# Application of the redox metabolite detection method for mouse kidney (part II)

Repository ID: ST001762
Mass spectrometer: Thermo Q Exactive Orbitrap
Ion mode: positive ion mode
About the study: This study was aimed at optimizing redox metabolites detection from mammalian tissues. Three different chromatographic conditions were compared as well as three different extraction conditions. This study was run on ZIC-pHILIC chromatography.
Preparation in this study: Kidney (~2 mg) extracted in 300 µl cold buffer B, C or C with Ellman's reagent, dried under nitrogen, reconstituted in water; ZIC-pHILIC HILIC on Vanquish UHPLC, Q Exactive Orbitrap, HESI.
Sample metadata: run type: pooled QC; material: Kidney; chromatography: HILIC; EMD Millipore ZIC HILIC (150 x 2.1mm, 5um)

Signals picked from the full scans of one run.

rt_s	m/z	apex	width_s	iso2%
4	74.096	1.0e8	15	-
17	74.096	7.3e7	15	-
28	74.096	5.6e7	7	-
47	102.128	1.4e6	69	-
61	74.096	3.5e7	9	-
64	74.096	3.4e7	16	-
73	74.096	2.8e7	8	-
80	74.096	2.9e7	8	-
83	74.096	2.6e7	8	-
91	74.096	2.6e7	40	-
94	124.087	1.9e6	6	-
103	912.574	1.9e6	6	-
104	812.543	7.9e6	9	11
104	385.273	4.4e6	6	-
104	884.543	4.2e6	6	-
104	836.544	3.6e6	7	-
104	577.519	3.5e6	7	7
104	627.534	1.8e6	9	16
104	337.273	1.1e6	7	-
104	88.063	9.9e5	4	-
106	784.513	2.7e6	7	14
106	904.590	1.9e6	9	20
106	808.513	1.7e6	7	-
106	810.526	1.1e6	7	-
107	790.537	3.4e6	12	-
107	774.542	2.7e6	13	-
107	531.408	2.0e6	9	-
107	772.527	1.8e6	10	-
107	878.568	9.6e5	12	-
109	816.589	1.1e7	16	-
109	740.522	5.4e6	17	23
109	768.552	5.3e6	20	-
109	764.522	5.1e6	12	-
109	766.536	5.1e6	16	-
109	854.568	3.7e6	9	-
109	748.527	3.0e6	13	-
109	724.527	2.2e6	17	16
109	86.951	2.2e6	7	-
109	828.552	1.2e6	17	-
109	788.519	1.2e6	10	-
109	738.507	1.1e6	15	-
110	806.569	2.0e8	17	26
110	818.605	2.0e7	17	23
110	834.600	1.9e7	19	-
110	832.584	1.2e7	16	-
110	830.569	1.2e7	15	-
110	790.574	1.1e7	16	-
110	89.617	6.2e6	17	-
110	804.554	5.1e6	16	-
110	88.063	5.1e6	16	-
110	88.175	2.4e6	13	-
110	864.589	9.6e5	12	-
112	792.589	1.8e8	17	16
112	782.569	8.1e7	19	-
112	810.600	2.4e7	19	20
112	764.558	1.1e7	17	-
112	780.553	9.0e6	16	-
112	89.618	6.6e6	17	-
112	88.065	6.0e6	17	-
112	778.574	4.9e6	16	11
112	89.730	3.3e6	13	-
112	814.575	3.0e6	16	-
112	88.176	2.7e6	19	-
112	86.952	2.5e6	13	-
112	84.285	2.0e6	9	-
112	84.283	1.7e6	19	-
112	87.063	1.2e6	19	-
112	87.062	9.8e5	17	-
112	89.842	9.3e5	19	-
113	758.569	6.5e7	20	-
113	760.584	3.7e7	22	11
113	786.600	1.9e7	22	-
113	768.589	6.2e6	20	23
113	766.572	5.8e6	19	-
113	756.553	4.9e6	19	-
113	744.589	3.4e6	20	-
113	89.728	2.8e6	7	-
113	706.538	2.4e6	17	-
113	86.950	2.2e6	17	-
113	789.618	1.5e6	28	-
113	806.647	1.4e6	19	-
113	778.537	1.1e6	16	-
113	730.539	1.1e6	19	-
113	84.509	1.0e6	29	14
113	742.574	1.0e6	17	-
113	84.396	9.4e5	19	-
114	732.553	7.2e6	19	-
114	421.317	2.2e6	13	-
116	393.285	1.0e7	13	4
116	376.259	1.8e6	13	-
117	746.605	2.8e6	31	13
117	89.730	2.0e6	6	-
119	734.569	2.8e7	28	12
119	701.559	1.8e7	19	-
119	788.612	3.8e6	29	-
119	304.175	2.4e6	10	-
119	601.335	1.3e6	19	-
119	720.589	1.2e6	38	-
119	650.438	1.2e6	14	-
119	718.574	1.1e6	16	-
